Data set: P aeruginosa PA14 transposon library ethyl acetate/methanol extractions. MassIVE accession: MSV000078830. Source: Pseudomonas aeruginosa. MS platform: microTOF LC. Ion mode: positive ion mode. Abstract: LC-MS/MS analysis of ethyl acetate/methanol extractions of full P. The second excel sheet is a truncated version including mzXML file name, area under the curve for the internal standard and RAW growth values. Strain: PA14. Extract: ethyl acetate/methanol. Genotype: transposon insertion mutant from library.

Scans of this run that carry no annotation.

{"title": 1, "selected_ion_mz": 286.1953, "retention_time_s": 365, "mzs": [119.0746, 146.0598, 159.0627, 174.0510, 175.0653, 177.0695, 184.0753, 186.0563, 188.0679, 189.0796, 211.0988, 215.1031, 216.1064, 284.3292], "intensities": [10, 31, 8, 8, 88, 8, 9, 100, 20, 9, 8, 8, 9, 9]}

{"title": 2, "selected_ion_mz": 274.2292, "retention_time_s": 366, "mzs": [147.0709, 163.0585, 172.0757, 175.0630, 186.0455, 189.0724, 230.1522, 258.1865, 259.1934, 260.1957, 272.2035], "intensities": [26, 22, 19, 58, 21, 14, 32, 100, 53, 53, 86]}

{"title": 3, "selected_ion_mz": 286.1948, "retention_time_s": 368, "mzs": [117.0594, 146.0585, 147.0591, 167.0711, 174.0594, 175.0666, 176.0697, 183.0650, 186.0566, 188.0739, 190.0818, 200.0666, 201.0804, 203.0919], "intensities": [12, 12, 14, 10, 25, 83, 47, 17, 100, 12, 10, 18, 16, 10]}

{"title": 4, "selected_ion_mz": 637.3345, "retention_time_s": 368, "mzs": [147.1221, 151.0161, 159.0789, 169.0791, 175.0146, 287.1955, 331.2263, 337.0255, 338.0238, 393.0908, 515.3281, 525.1827, 581.2448, 582.2486], "intensities": [16, 12, 14, 12, 11, 9, 15, 78, 11, 34, 10, 25, 100, 26]}

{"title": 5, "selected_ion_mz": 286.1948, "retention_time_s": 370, "mzs": [105.0476, 133.0525, 147.0710, 159.0626, 161.1109, 175.0624, 176.0954, 186.0565, 187.0630, 188.0721, 189.0811, 200.1029, 218.1673, 268.1648], "intensities": [9, 8, 15, 10, 9, 100, 9, 69, 18, 25, 16, 9, 10, 17]}

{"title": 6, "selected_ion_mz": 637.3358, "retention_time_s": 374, "mzs": [147.1217, 175.0185, 239.0486, 260.9995, 295.1105, 337.0240, 393.0880, 394.0889, 469.1263, 525.1810, 526.1835, 581.2427, 582.2479, 583.2624], "intensities": [12, 4, 10, 6, 4, 68, 37, 7, 9, 35, 13, 100, 26, 7]}

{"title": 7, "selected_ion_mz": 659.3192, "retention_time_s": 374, "mzs": [130.1573, 286.1812, 439.1942, 496.2641, 525.1799], "intensities": [70, 100, 43, 72, 30]}

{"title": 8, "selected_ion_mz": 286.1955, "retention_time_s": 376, "mzs": [146.0637, 147.0666, 156.1261, 160.0707, 175.0616, 186.0563, 187.0620, 188.0702, 189.0723, 202.0868, 258.1870, 272.1991, 273.2115, 274.2065], "intensities": [17, 11, 9, 12, 60, 100, 17, 30, 16, 19, 14, 22, 23, 12]}

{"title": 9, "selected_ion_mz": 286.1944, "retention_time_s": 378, "mzs": [146.0567, 159.0705, 162.0506, 172.0755, 175.0632, 186.0576, 187.0560, 188.0699, 202.0935, 245.1642, 258.1868, 272.2035, 273.2090, 284.3260], "intensities": [29, 24, 10, 15, 78, 100, 20, 39, 12, 11, 14, 49, 22, 16]}

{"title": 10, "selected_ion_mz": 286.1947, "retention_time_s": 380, "mzs": [148.0699, 161.0464, 174.0582, 175.0656, 176.0703, 186.0578, 187.0581, 188.0674, 189.0639, 200.0749, 202.0843, 245.1678, 272.2025, 273.2084], "intensities": [12, 11, 12, 76, 12, 100, 22, 38, 11, 12, 29, 11, 67, 13]}

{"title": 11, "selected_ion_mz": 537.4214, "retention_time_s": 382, "mzs": [81.0700, 93.0703, 211.0899, 334.3427, 369.2114, 420.1829, 465.4353, 479.9299, 491.2504, 496.2916, 503.5034, 534.4094, 534.6206, 535.3362], "intensities": [19, 31, 22, 20, 82, 29, 21, 25, 22, 100, 28, 22, 19, 20]}

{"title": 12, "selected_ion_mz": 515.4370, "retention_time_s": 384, "mzs": [89.0061, 111.1214, 115.0231, 143.0168, 145.0101, 161.0280, 163.0219, 230.1910, 239.2286, 240.2426, 241.2384, 257.2498, 258.2548, 275.2568], "intensities": [45, 8, 20, 100, 11, 8, 7, 7, 13, 9, 7, 55, 18, 7]}

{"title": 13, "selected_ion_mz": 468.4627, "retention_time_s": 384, "mzs": [85.0662, 258.1464, 267.1640, 311.2992, 328.3232, 329.3151, 366.3430, 368.3605, 369.3553, 370.4290, 394.4328, 429.2883, 448.4726, 466.4394], "intensities": [10, 8, 9, 78, 24, 9, 8, 100, 13, 12, 9, 8, 8, 8]}

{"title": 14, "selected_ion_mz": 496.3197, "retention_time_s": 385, "mzs": [97.0722, 161.0943, 238.1104, 269.1367, 293.1890, 300.2927, 337.0869, 341.2423, 355.3494, 385.2211, 387.2128, 477.2942, 493.3572, 494.3629], "intensities": [34, 100, 33, 44, 33, 52, 49, 33, 31, 31, 33, 33, 33, 48]}

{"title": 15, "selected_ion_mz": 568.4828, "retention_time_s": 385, "mzs": [123.1174, 164.0776, 172.0842, 191.1819, 265.2531, 266.2688, 269.1158, 294.0613, 311.2975, 368.3532, 369.3587, 394.3625, 450.4319, 451.4471], "intensities": [9, 9, 10, 9, 10, 9, 9, 44, 45, 100, 22, 12, 9, 11]}

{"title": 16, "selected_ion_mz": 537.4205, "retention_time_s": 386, "mzs": [83.0851, 95.0855, 109.1036, 135.1192, 137.1345, 163.1400, 257.2460, 265.2589, 303.1270, 369.2104, 370.2141, 496.2939, 502.9598, 534.4504], "intensities": [9, 13, 14, 11, 12, 13, 30, 23, 13, 10, 9, 100, 9, 13]}

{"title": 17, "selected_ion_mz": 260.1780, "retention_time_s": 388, "mzs": [146.0602, 147.0726, 160.0691, 175.0641, 176.0655, 176.7813, 186.0510, 188.0687, 244.1875, 258.1532], "intensities": [55, 46, 16, 100, 41, 14, 52, 57, 14, 42]}

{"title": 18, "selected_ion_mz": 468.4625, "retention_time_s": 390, "mzs": [85.0721, 184.1620, 205.1956, 259.1921, 272.1146, 311.2945, 312.3006, 315.1061, 328.3239, 329.3174, 368.3487, 369.3525, 370.3653, 439.2876], "intensities": [7, 10, 7, 9, 11, 71, 30, 10, 23, 11, 100, 31, 17, 7]}

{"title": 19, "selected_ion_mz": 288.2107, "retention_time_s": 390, "mzs": [92.0524, 133.0527, 146.0587, 147.0643, 148.0779, 174.0548, 175.0638, 176.0768, 186.0565, 187.0595, 188.0710, 189.0791, 201.0804, 286.1823], "intensities": [6, 9, 21, 6, 6, 10, 100, 10, 56, 8, 24, 15, 9, 88]}

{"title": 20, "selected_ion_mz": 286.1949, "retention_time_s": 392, "mzs": [95.0794, 146.0657, 147.0702, 159.0709, 174.0541, 175.0656, 176.0687, 186.0572, 187.0752, 188.0673, 196.0777, 201.0895, 227.1070, 284.2930], "intensities": [15, 21, 14, 14, 34, 72, 20, 100, 14, 33, 16, 13, 14, 52]}

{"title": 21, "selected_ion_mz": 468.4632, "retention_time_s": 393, "mzs": [95.0856, 165.0179, 213.9704, 311.2983, 314.1053, 316.1139, 359.9542, 368.3562, 369.3489, 398.3416, 411.4100, 412.3709, 435.2559, 465.3356], "intensities": [5, 6, 7, 34, 5, 8, 7, 100, 18, 7, 7, 5, 6, 5]}

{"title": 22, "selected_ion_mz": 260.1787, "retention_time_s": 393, "mzs": [104.0506, 146.0631, 147.0735, 156.0865, 173.0807, 174.0548, 175.0650, 176.0638, 186.0584, 188.0749, 196.9980, 258.1567], "intensities": [15, 21, 29, 12, 14, 17, 100, 29, 12, 14, 11, 10]}

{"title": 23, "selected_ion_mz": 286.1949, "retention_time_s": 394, "mzs": [136.1288, 146.0603, 148.0699, 156.0706, 159.0844, 173.0862, 174.1305, 175.0648, 176.0725, 186.0580, 187.0659, 188.0690, 272.2198, 284.2961], "intensities": [9, 15, 7, 7, 10, 9, 9, 100, 14, 100, 12, 22, 9, 18]}

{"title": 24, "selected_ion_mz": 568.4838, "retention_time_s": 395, "mzs": [102.0976, 213.1228, 260.1645, 282.0715, 311.2985, 312.2969, 324.2112, 328.3213, 352.2565, 368.3534, 369.3529, 394.3657, 493.4424, 527.2953], "intensities": [19, 6, 9, 6, 20, 21, 6, 8, 9, 100, 25, 10, 8, 8]}

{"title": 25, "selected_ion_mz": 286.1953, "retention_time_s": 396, "mzs": [104.0507, 146.0612, 147.0728, 163.0506, 174.0544, 175.0655, 186.0574, 187.0580, 188.0714, 202.0924, 209.1866, 214.0844, 230.1138, 284.2867], "intensities": [10, 22, 24, 8, 18, 100, 80, 14, 42, 15, 9, 16, 8, 10]}

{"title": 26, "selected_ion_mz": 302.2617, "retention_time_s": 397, "mzs": [159.0709, 175.0991, 176.0619, 188.0749, 193.0815, 200.0785, 223.7957, 245.1715, 272.2094, 286.2181, 287.2259, 288.2336, 300.2351], "intensities": [27, 40, 43, 30, 47, 28, 24, 38, 21, 100, 93, 36, 34]}

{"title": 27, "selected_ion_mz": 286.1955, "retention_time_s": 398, "mzs": [146.0691, 147.0691, 172.0756, 173.0804, 174.0547, 175.0625, 176.0673, 184.0764, 186.0576, 187.0580, 188.0732, 189.0899, 200.0691, 258.1461], "intensities": [11, 11, 9, 18, 26, 84, 7, 8, 100, 7, 19, 7, 19, 7]}

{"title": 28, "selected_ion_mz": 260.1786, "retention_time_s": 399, "mzs": [146.0570, 147.0702, 149.0797, 160.0690, 173.1223, 175.0640, 176.0700, 186.0562, 202.0937, 214.0632, 244.1673], "intensities": [47, 35, 32, 20, 22, 99, 28, 100, 19, 25, 29]}

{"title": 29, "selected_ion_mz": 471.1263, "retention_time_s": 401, "mzs": [85.0660, 102.0898, 116.0548, 172.1172, 173.1194, 184.1673, 311.2934, 312.2995, 328.3271, 329.3273, 368.3544, 369.3551, 468.4409, 469.4507], "intensities": [14, 12, 46, 70, 10, 10, 100, 15, 10, 15, 100, 32, 34, 18]}

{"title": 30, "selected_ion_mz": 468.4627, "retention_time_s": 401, "mzs": [83.0850, 102.0928, 116.0546, 159.0224, 172.1164, 278.1508, 284.0282, 309.2719, 311.2938, 312.2968, 313.3091, 328.3257, 368.3522, 369.3536], "intensities": [9, 9, 10, 8, 54, 8, 9, 8, 77, 13, 9, 29, 100, 26]}

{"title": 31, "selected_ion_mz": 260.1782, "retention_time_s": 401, "mzs": [147.0662, 148.0823, 159.0706, 175.0650, 176.0695, 186.0629, 187.0968, 188.0658, 202.0889], "intensities": [8, 13, 17, 100, 25, 11, 10, 22, 18]}

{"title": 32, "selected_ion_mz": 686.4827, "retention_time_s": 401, "mzs": [80.0630, 102.0641, 144.0717, 155.1004, 177.1203, 251.1383, 286.1773, 287.1735, 397.3237, 419.2288, 426.3583, 437.3919, 522.4416, 537.4073], "intensities": [64, 64, 62, 62, 58, 62, 100, 56, 64, 60, 76, 51, 51, 64]}

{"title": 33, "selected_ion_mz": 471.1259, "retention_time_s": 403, "mzs": [123.1216, 128.1508, 172.1158, 173.1165, 259.2330, 266.0192, 276.9407, 311.2950, 328.3176, 368.3535, 369.3542, 394.3695, 468.4414, 469.3617], "intensities": [8, 7, 54, 19, 8, 7, 10, 82, 29, 100, 31, 11, 22, 12]}

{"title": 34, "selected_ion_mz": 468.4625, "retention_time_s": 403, "mzs": [84.0815, 96.0950, 102.0809, 123.1216, 172.1182, 184.1619, 311.2958, 312.2882, 328.3344, 329.3266, 368.3518, 369.3588, 427.2806, 465.3250], "intensities": [8, 9, 9, 10, 55, 7, 48, 10, 11, 9, 100, 29, 9, 13]}

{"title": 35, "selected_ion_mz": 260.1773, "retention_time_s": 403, "mzs": [146.0602, 147.0580, 172.0842, 175.0650, 186.0609, 188.0748, 198.0998, 216.0638, 258.1609, 258.3102], "intensities": [24, 16, 13, 100, 56, 27, 17, 17, 12, 23]}

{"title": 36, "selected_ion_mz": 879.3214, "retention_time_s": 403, "mzs": [116.0549, 128.1457, 172.1163, 173.1189, 268.0233, 270.0191, 286.0353, 288.0340, 471.1067, 472.1061, 473.1035, 474.1047, 475.1038], "intensities": [8, 3, 24, 4, 1, 1, 4, 2, 100, 19, 38, 8, 2]}

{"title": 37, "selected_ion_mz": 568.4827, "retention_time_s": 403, "mzs": [119.0330, 123.1260, 241.1424, 273.2617, 275.1235, 291.1235, 311.2952, 363.2706, 364.2719, 368.3500, 369.3660, 394.3821, 525.2983, 545.3124], "intensities": [8, 6, 6, 6, 11, 10, 28, 6, 7, 100, 11, 9, 17, 7]}

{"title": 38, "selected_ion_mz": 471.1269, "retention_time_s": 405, "mzs": [84.0816, 102.0923, 116.0570, 172.1172, 173.1158, 184.1692, 311.2971, 312.2944, 328.3190, 368.3492, 369.3539, 412.3847, 468.4366, 469.4465], "intensities": [6, 12, 15, 82, 6, 7, 56, 7, 28, 100, 40, 8, 37, 14]}

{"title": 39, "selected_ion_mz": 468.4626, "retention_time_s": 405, "mzs": [81.0700, 102.0885, 111.0429, 172.1185, 185.1322, 311.2991, 312.2998, 328.3246, 368.3586, 369.3592, 369.8531, 425.2812, 427.2812, 428.2963], "intensities": [11, 8, 8, 29, 5, 35, 11, 22, 100, 14, 7, 13, 7, 7]}

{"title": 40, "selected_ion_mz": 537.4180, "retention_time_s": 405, "mzs": [231.2175, 260.1578, 288.2338, 356.2396, 387.2258, 465.3669, 533.3180, 535.4514], "intensities": [100, 97, 94, 69, 81, 72, 50, 53]}

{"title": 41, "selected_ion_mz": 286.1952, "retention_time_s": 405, "mzs": [129.0690, 133.0529, 146.0611, 147.0710, 148.0701, 174.0576, 175.0638, 176.0621, 186.0559, 188.0694, 198.0911, 201.0716, 202.0851, 214.0829], "intensities": [9, 12, 31, 14, 9, 20, 57, 9, 100, 27, 12, 19, 13, 11]}

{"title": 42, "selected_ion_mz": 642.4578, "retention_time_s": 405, "mzs": [90.0637, 188.1013, 210.1281, 224.0725, 260.1578, 286.1902, 288.2230, 311.3050, 375.2045, 376.8484, 422.2500, 441.3477, 457.3307, 570.3160], "intensities": [60, 100, 86, 88, 48, 86, 52, 57, 55, 98, 55, 64, 52, 52]}

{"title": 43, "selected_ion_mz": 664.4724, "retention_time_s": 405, "mzs": [85.1016, 117.0941, 155.0691, 158.0918, 166.0842, 177.1123, 188.1013, 221.1435, 376.8360, 472.1149, 491.3778, 495.2688, 551.3130, 591.5771], "intensities": [38, 47, 37, 51, 44, 74, 63, 49, 40, 35, 37, 100, 42, 35]}

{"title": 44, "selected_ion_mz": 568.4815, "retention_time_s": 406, "mzs": [157.1009, 242.1602, 285.1903, 291.1086, 307.2137, 311.3001, 363.2663, 364.2758, 365.2707, 368.3536, 369.3651, 394.3732, 511.2651, 512.2614], "intensities": [14, 9, 9, 10, 12, 37, 12, 10, 11, 100, 21, 23, 17, 10]}

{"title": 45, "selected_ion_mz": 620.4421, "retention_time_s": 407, "mzs": [116.0135, 124.0853, 133.0849, 144.0795, 158.0915, 221.1376, 245.0647, 272.1880, 409.1395, 527.3926, 529.3669, 543.3939, 558.4587, 579.3387], "intensities": [65, 100, 65, 94, 69, 62, 62, 60, 67, 58, 100, 71, 81, 62]}

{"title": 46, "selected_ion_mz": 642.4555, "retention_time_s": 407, "mzs": [133.0894, 144.0795, 166.0921, 221.1491, 223.1571, 253.2744, 256.2144, 301.2211, 314.2126, 418.3031, 471.3301, 498.5237, 561.1582, 632.7939], "intensities": [60, 81, 73, 58, 71, 100, 67, 81, 60, 62, 83, 65, 77, 60]}

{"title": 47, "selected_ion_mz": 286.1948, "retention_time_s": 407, "mzs": [146.0609, 147.0740, 159.0756, 172.0758, 174.0573, 175.0654, 176.0701, 186.0579, 187.0601, 188.0738, 189.0725, 198.0908, 200.0746, 216.1012], "intensities": [19, 28, 10, 10, 16, 91, 14, 100, 20, 39, 20, 9, 21, 15]}

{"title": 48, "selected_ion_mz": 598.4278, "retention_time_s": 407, "mzs": [95.0917, 131.0750, 166.0839, 177.1120, 260.1676, 341.2892, 385.4336, 396.3875, 455.3284, 481.2568, 500.2900, 527.3926, 596.2878, 596.5162], "intensities": [9, 10, 12, 21, 10, 12, 9, 14, 9, 10, 9, 9, 100, 21]}

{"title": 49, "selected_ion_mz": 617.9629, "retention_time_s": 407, "mzs": [97.1035, 100.0077, 133.0894, 177.1120, 183.2116, 188.1009, 221.1336, 239.1539, 242.9540, 243.1527, 378.2140, 415.2842, 427.3068, 550.4144], "intensities": [100, 80, 60, 82, 80, 80, 93, 67, 100, 71, 60, 69, 64, 84]}

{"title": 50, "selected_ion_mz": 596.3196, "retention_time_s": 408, "mzs": [89.0563, 139.0067, 142.0972, 144.0795, 175.0989, 177.1165, 188.1097, 229.1573, 317.0662, 321.3480, 333.1895, 337.2740, 357.1297, 569.3260], "intensities": [53, 63, 69, 69, 82, 55, 100, 53, 80, 69, 65, 59, 53, 55]}

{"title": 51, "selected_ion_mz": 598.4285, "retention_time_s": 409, "mzs": [85.0954, 125.1381, 138.0014, 166.0919, 250.1897, 298.3404, 460.0458, 463.2641, 465.2692, 497.2947, 511.3991, 533.3073, 596.2938, 596.4178], "intensities": [11, 11, 9, 13, 9, 8, 15, 8, 11, 11, 10, 12, 100, 12]}

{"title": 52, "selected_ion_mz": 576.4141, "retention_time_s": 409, "mzs": [100.0203, 148.1239, 153.0670, 155.1083, 166.0919, 243.0033, 347.1764, 361.1217, 389.1334, 445.2013, 448.1884, 487.2171, 545.3059, 574.4620], "intensities": [48, 33, 54, 59, 75, 46, 68, 41, 43, 100, 41, 59, 38, 41]}

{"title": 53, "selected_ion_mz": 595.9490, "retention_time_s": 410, "mzs": [123.1143, 177.1202, 211.0801, 310.1804, 377.2100, 388.1784, 415.2577, 421.2408], "intensities": [83, 83, 60, 77, 91, 54, 100, 94]}

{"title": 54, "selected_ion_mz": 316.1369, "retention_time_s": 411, "mzs": [119.0857, 126.0112, 135.0863, 146.0598, 156.0162, 175.0661, 188.0678, 196.0718, 197.0792, 260.0583, 262.0537, 263.0639, 300.2319, 314.2081], "intensities": [12, 16, 12, 15, 18, 23, 14, 14, 46, 100, 52, 12, 31, 15]}

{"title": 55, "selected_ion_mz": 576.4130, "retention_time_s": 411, "mzs": [85.1012, 117.0729, 124.0849, 177.1073, 219.1754, 275.1185, 276.1979, 295.1449, 367.2330, 369.2389, 377.2057, 499.3625, 531.4420, 556.7566], "intensities": [72, 69, 100, 74, 72, 72, 69, 67, 74, 69, 67, 72, 69, 67]}

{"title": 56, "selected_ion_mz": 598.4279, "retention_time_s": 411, "mzs": [173.0549, 177.8077, 199.0783, 300.0930, 308.1516, 373.2424, 376.3149, 408.2343, 412.2493, 449.2409, 497.2709, 501.3300, 559.3464, 596.3036], "intensities": [35, 45, 41, 38, 42, 36, 36, 38, 41, 39, 71, 39, 36, 100]}

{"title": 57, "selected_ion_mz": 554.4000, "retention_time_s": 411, "mzs": [89.0560, 102.0704, 221.1330, 244.1271, 299.3537, 334.1900, 397.9586, 422.2482, 463.2573, 469.3609, 510.3210, 551.4159, 551.6198, 552.3898], "intensities": [56, 46, 49, 49, 47, 44, 49, 50, 43, 39, 49, 49, 100, 57]}

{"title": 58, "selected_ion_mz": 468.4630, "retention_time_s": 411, "mzs": [83.0500, 85.0659, 102.0883, 172.1156, 294.1165, 311.2921, 312.2987, 320.3425, 328.3251, 368.3535, 369.3510, 412.3776, 425.2895, 427.2878], "intensities": [7, 6, 6, 11, 6, 51, 14, 7, 25, 100, 11, 7, 7, 6]}

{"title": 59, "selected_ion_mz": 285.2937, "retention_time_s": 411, "mzs": [143.0710, 159.0703, 160.0768, 173.0697, 175.0646, 184.0748, 185.0793, 186.0568, 187.0616, 188.0699, 200.0744, 201.0765, 214.0885, 244.1669], "intensities": [10, 13, 11, 10, 88, 12, 15, 100, 10, 32, 15, 16, 11, 10]}

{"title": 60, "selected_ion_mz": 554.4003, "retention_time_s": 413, "mzs": [122.0627, 127.0920, 212.1555, 286.1746, 313.1821, 314.2459, 322.1248, 400.9397, 439.1887, 441.3728, 522.3536, 550.6342, 551.6435, 552.6467], "intensities": [66, 51, 51, 51, 64, 94, 53, 70, 74, 53, 57, 60, 100, 85]}

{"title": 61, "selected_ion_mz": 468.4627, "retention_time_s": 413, "mzs": [84.0828, 88.0724, 117.0936, 166.1575, 172.1103, 233.1688, 286.0402, 311.2955, 312.2956, 328.3253, 329.3230, 368.3545, 369.3473, 412.3687], "intensities": [7, 6, 6, 6, 8, 8, 7, 72, 16, 15, 6, 100, 27, 6]}

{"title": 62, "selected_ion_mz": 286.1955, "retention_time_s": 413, "mzs": [130.0697, 146.0648, 149.0561, 175.0623, 176.0698, 184.0640, 186.0573, 187.0591, 188.0732, 189.0822, 190.0901, 192.0637, 199.2043, 240.1375], "intensities": [10, 13, 10, 89, 12, 10, 100, 17, 22, 18, 18, 10, 11, 23]}

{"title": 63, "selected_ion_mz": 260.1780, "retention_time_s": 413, "mzs": [130.0624, 146.0575, 147.0664, 159.0704, 175.0638, 176.0664, 186.0606, 188.0716, 189.0721, 190.0901, 192.0637, 200.0779], "intensities": [8, 9, 20, 9, 100, 16, 15, 31, 10, 9, 7, 7]}

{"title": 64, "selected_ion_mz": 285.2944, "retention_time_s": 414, "mzs": [146.0578, 147.0693, 148.0695, 159.0704, 163.0582, 172.0754, 175.0653, 186.0554, 187.0594, 188.0765, 200.0698, 202.0880, 240.2389, 270.1093], "intensities": [16, 40, 8, 10, 11, 10, 100, 86, 23, 24, 24, 27, 13, 9]}

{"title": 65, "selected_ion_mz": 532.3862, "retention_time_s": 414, "mzs": [121.1140, 123.1142, 204.1008, 229.1472, 275.2350, 300.2036, 301.1762, 309.1819, 326.2793, 357.2374, 431.2943, 529.2961, 529.4594, 530.4258], "intensities": [48, 61, 59, 57, 48, 46, 59, 74, 61, 59, 63, 54, 61, 100]}

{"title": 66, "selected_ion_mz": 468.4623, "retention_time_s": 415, "mzs": [86.0684, 102.0964, 128.1118, 267.2578, 311.2931, 312.2990, 312.7648, 323.7865, 328.3215, 368.3516, 369.3572, 412.3858, 425.2865, 450.4184], "intensities": [6, 8, 4, 8, 32, 11, 6, 6, 33, 100, 24, 6, 7, 5]}

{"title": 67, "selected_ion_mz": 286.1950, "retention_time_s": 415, "mzs": [147.0658, 162.0672, 174.0523, 175.0642, 176.0641, 176.9000, 185.0799, 186.0559, 188.0695, 189.0726, 190.0906, 202.0892, 204.0923, 268.1651], "intensities": [11, 8, 15, 65, 8, 7, 7, 100, 32, 7, 9, 11, 8, 9]}

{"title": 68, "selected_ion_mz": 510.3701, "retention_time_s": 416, "mzs": [133.0895, 177.1120, 196.1043, 261.1248, 277.0786, 324.3717, 334.1910, 368.3549, 372.3698, 421.2023, 450.1344, 474.1599, 507.3744, 508.3555], "intensities": [41, 45, 43, 57, 45, 51, 69, 55, 69, 49, 92, 45, 100, 57]}

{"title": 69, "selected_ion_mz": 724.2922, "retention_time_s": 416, "mzs": [333.0755, 359.0496, 361.0490, 415.1037, 627.1578, 667.2026, 668.1926, 669.1909, 683.2301, 684.2319, 685.2291, 686.2321, 721.3497, 722.3671], "intensities": [4, 10, 5, 8, 4, 13, 5, 4, 100, 35, 52, 13, 9, 6]}

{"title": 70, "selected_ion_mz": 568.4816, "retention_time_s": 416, "mzs": [81.0699, 102.0900, 155.0371, 265.1052, 285.2868, 286.1919, 297.2850, 311.2969, 328.3198, 358.2751, 368.3560, 369.3631, 426.2799, 523.4626], "intensities": [8, 13, 10, 7, 8, 14, 7, 40, 26, 7, 100, 14, 7, 9]}

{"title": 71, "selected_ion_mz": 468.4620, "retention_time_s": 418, "mzs": [97.1036, 102.0932, 103.0971, 149.1343, 162.0591, 311.2956, 328.3155, 329.3339, 368.3537, 369.3494, 370.3554, 450.4320, 466.3431, 466.8250], "intensities": [6, 12, 6, 6, 5, 74, 11, 13, 100, 13, 5, 6, 7, 6]}

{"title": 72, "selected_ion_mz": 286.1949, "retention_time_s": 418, "mzs": [104.0506, 147.0705, 165.1325, 174.0576, 175.0662, 185.0731, 186.0552, 188.0700, 197.0785, 198.0819, 199.0519, 200.0672, 203.0919, 284.3328], "intensities": [8, 16, 8, 12, 51, 9, 100, 29, 8, 8, 8, 10, 8, 12]}

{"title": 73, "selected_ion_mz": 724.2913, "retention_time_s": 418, "mzs": [331.0592, 333.0314, 399.0818, 415.1065, 600.7896, 627.1731, 667.1938, 668.2076, 669.2009, 683.2353, 684.2358, 685.2364, 685.4362, 686.2379], "intensities": [8, 8, 11, 8, 8, 7, 11, 12, 9, 100, 38, 49, 9, 11]}

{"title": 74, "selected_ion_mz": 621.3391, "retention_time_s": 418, "mzs": [159.0762, 223.0554, 231.0719, 241.0643, 271.2123, 279.1104, 280.1147, 335.1778, 397.0562, 453.1172, 509.1893, 510.1813, 520.3466, 607.6675], "intensities": [22, 86, 19, 21, 34, 88, 20, 30, 27, 54, 100, 27, 16, 18]}

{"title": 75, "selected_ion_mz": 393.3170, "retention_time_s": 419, "mzs": [121.0230, 149.0247, 150.0254, 167.0332, 177.1629, 341.3246], "intensities": [9, 100, 25, 10, 6, 5]}

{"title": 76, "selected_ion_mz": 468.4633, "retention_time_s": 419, "mzs": [83.0850, 85.0661, 102.0947, 124.1279, 184.1705, 209.1310, 311.2976, 312.3009, 328.3200, 329.3187, 368.3528, 369.3597, 425.2934, 466.8076], "intensities": [5, 4, 12, 5, 5, 4, 50, 10, 15, 9, 100, 19, 7, 5]}

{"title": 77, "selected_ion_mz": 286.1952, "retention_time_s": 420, "mzs": [146.0591, 147.0694, 159.0656, 174.0546, 175.0635, 176.0702, 183.0563, 186.0576, 187.0599, 188.0726, 200.0740, 202.0928, 284.1735, 284.3251], "intensities": [30, 26, 15, 10, 76, 11, 10, 100, 13, 46, 23, 22, 10, 30]}

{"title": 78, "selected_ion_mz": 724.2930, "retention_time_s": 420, "mzs": [333.0392, 359.0420, 379.0410, 399.0761, 415.1017, 417.1047, 433.1174, 479.0501, 667.1968, 668.1978, 683.2361, 684.2361, 685.2346, 686.2299], "intensities": [4, 5, 4, 4, 10, 4, 4, 5, 14, 7, 100, 28, 27, 10]}

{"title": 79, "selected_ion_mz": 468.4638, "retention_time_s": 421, "mzs": [83.0849, 85.0597, 102.0915, 123.1071, 172.1155, 184.1742, 311.2966, 312.3094, 328.3218, 329.3287, 368.3510, 369.3638, 394.3732, 466.3041], "intensities": [4, 8, 7, 4, 5, 5, 64, 9, 20, 9, 100, 20, 5, 9]}

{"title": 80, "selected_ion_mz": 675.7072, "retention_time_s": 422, "mzs": [97.0995, 135.1183, 139.1117, 142.1239, 156.1390, 170.1514, 181.1637, 184.1723, 303.3052, 304.3079, 321.3156, 322.3154, 338.3443, 339.3483], "intensities": [7, 7, 6, 6, 6, 7, 5, 5, 20, 5, 31, 9, 100, 31]}

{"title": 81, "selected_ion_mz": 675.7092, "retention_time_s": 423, "mzs": [97.1009, 149.1332, 184.1730, 191.1801, 198.1823, 212.2027, 226.2230, 240.2377, 282.2803, 303.3073, 321.3156, 322.3205, 338.3440, 339.3458], "intensities": [4, 6, 4, 3, 4, 4, 5, 4, 3, 13, 31, 9, 100, 27]}

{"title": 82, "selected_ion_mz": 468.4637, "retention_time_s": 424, "mzs": [84.0813, 102.0898, 128.1145, 172.1140, 184.1789, 258.0406, 311.2917, 312.3005, 328.3253, 368.3529, 369.3571, 370.3441, 394.3689, 465.3518], "intensities": [11, 14, 6, 11, 6, 6, 56, 18, 21, 100, 17, 10, 7, 6]}

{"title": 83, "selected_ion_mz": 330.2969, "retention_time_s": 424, "mzs": [173.1307, 200.1141, 258.1997, 300.2371, 314.2492, 315.2530, 328.2473], "intensities": [14, 14, 16, 20, 100, 60, 13]}

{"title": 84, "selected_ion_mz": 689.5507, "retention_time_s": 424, "mzs": [89.0622, 90.9852, 123.1143, 157.0752, 225.0843, 270.1620, 286.1914, 347.2968, 421.3325, 427.2932, 465.3931, 466.2597, 549.5021, 686.4346], "intensities": [67, 57, 76, 64, 57, 62, 50, 100, 60, 55, 71, 74, 52, 50]}

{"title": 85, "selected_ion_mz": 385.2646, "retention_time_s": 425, "mzs": [102.0136, 103.0150, 118.9737, 119.9807, 120.1413, 160.9967, 161.9977, 162.9973, 231.0985, 273.1224, 273.2283, 274.1237, 275.1165, 383.3499], "intensities": [27, 2, 7, 1, 1, 67, 4, 3, 2, 100, 1, 14, 7, 1]}

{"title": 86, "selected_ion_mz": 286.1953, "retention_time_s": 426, "mzs": [131.0752, 146.0615, 147.0704, 160.0747, 162.0562, 174.0561, 175.0639, 176.0639, 186.0585, 187.0624, 188.0716, 200.0856, 201.0805, 216.1390], "intensities": [7, 22, 12, 10, 6, 22, 45, 9, 100, 8, 31, 11, 14, 6]}

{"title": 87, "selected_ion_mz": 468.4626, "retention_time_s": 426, "mzs": [116.0517, 123.1217, 162.0836, 172.1113, 184.1707, 311.2982, 312.2967, 328.3149, 354.3463, 368.3548, 369.3599, 427.2810, 439.1008, 446.3159], "intensities": [6, 6, 6, 22, 6, 54, 10, 17, 7, 100, 16, 10, 6, 6]}

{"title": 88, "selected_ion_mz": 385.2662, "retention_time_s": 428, "mzs": [84.9858, 102.0130, 104.0065, 118.9740, 160.9962, 161.9976, 162.9912, 231.1017, 273.1224, 274.1259, 275.1186], "intensities": [1, 27, 1, 9, 71, 4, 4, 2, 100, 16, 7]}

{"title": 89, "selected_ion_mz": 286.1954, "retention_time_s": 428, "mzs": [105.0346, 146.0618, 147.0658, 174.0603, 175.0660, 184.0728, 186.0575, 187.0599, 188.0714, 198.0909, 200.0742, 201.0727, 202.0849, 284.3216], "intensities": [13, 20, 11, 14, 100, 12, 99, 19, 39, 11, 12, 8, 30, 13]}

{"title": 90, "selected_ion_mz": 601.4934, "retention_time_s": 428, "mzs": [91.0583, 159.1432, 241.2186, 244.1278, 259.1304, 260.1644, 262.1764, 273.1354, 289.2949, 441.3070, 586.4869, 597.4976, 598.9162], "intensities": [53, 53, 36, 32, 32, 100, 30, 35, 38, 48, 53, 42, 29]}

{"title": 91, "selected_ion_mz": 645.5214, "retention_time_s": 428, "mzs": [202.1845, 241.1592, 266.1024, 270.1833, 274.1898, 311.3046, 492.4233], "intensities": [83, 80, 77, 100, 87, 73, 77]}
